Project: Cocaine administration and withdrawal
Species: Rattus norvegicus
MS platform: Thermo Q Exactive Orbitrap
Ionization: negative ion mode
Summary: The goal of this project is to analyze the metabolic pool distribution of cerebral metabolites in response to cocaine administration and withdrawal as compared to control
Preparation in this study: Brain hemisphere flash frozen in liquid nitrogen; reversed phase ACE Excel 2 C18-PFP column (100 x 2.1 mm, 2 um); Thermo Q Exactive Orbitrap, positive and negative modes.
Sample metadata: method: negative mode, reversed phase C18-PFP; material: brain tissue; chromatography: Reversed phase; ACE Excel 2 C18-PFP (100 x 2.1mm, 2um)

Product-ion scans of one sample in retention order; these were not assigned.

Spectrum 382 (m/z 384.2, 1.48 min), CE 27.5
129.0;8, 134.1;5, 135.0;100, 175.9;21, 188.0;24, 248.0;62, 254.0;9, 282.9;5

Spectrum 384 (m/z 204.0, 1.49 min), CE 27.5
159.9;100, 160.9;8

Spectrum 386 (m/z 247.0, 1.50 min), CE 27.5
117.9;100, 127.9;54

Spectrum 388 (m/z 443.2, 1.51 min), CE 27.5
282.2;7, 314.3;5, 326.1;96, 327.1;15, 339.2;9, 340.2;8, 355.2;14, 357.2;23, 381.2;54, 382.2;10, 383.3;8, 399.2;73, 400.4;19, 401.2;100, 402.3;24, 425.1;25, 426.1;7

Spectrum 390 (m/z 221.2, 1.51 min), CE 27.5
176.0;8, 200.1;100

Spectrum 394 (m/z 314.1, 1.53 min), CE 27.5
152.0;100

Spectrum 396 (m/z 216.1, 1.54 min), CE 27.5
79.9;13, 80.9;14, 96.1;4, 136.0;100, 136.9;11, 197.1;5, 216.1;11

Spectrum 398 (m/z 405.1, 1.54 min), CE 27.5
152.1;22, 179.0;9, 182.0;12, 212.0;9, 221.1;5, 225.0;8, 272.1;24, 277.2;4, 290.1;37, 293.1;9, 303.3;4, 333.0;4, 342.8;4, 344.1;10, 360.5;13, 361.9;100, 387.6;6

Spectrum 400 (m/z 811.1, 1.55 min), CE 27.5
405.1;100

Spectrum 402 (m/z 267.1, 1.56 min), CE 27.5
135.1;100

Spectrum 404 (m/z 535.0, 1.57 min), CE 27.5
267.1;100

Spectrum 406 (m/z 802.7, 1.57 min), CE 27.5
267.1;67, 535.0;100
